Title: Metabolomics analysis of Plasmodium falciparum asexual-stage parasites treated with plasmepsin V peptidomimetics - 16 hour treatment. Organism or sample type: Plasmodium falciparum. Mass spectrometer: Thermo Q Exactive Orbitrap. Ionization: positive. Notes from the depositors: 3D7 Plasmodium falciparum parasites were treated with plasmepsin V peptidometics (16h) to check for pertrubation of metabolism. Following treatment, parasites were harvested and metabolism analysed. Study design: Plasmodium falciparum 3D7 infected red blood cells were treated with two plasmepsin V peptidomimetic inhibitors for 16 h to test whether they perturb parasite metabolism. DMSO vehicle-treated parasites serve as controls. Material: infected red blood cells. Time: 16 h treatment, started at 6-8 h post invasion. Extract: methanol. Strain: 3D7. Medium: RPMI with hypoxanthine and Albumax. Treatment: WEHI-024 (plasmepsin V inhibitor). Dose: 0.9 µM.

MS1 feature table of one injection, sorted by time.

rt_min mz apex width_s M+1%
7.97 320.904 4.5e4 15 -
7.97 550.870 3.8e4 12 -
7.99 537.874 1.1e5 8 -
7.99 235.921 8.5e4 59 -
7.99 1116.741 4.1e4 8 -
8.01 129.957 1.5e5 74 -
8.01 592.830 1.0e5 83 -
8.01 381.878 4.6e4 28 -
8.02 274.934 3.6e5 114 -
8.02 442.900 3.1e5 101 -
8.02 251.164 6.6e4 11 -
8.02 145.097 6.5e4 9 -
8.02 760.790 6.4e4 24 -
8.02 528.888 5.2e4 26 -
8.02 517.865 4.8e4 13 -
8.02 342.265 4.4e4 11 -
8.02 917.764 4.0e4 18 -
8.04 194.067 2.9e5 11 -
8.04 413.859 1.9e5 51 -
8.04 1041.767 9.3e4 6 -
8.04 466.843 8.4e4 40 -
8.04 717.830 7.3e4 31 -
8.04 790.320 7.1e4 7 -
8.04 230.139 5.6e4 9 -
8.04 1125.744 5.4e4 16 -
8.04 433.882 4.3e4 9 -
8.04 1000.279 3.7e4 8 -
8.05 1074.735 8.2e4 25 -
8.05 1147.729 4.7e4 10 -
8.07 361.138 9.0e4 16 -
8.07 103.050 7.3e4 8 -
8.07 95.060 4.7e4 11 -
8.07 379.148 4.0e4 10 -
8.08 128.070 6.6e4 6 -
8.08 435.854 6.5e4 16 -
8.08 611.866 5.8e4 12 -
8.10 128.963 6.9e4 5 -
8.10 499.828 6.5e4 8 -
8.10 128.972 6.1e4 7 -
8.12 144.982 3.1e5 130 -
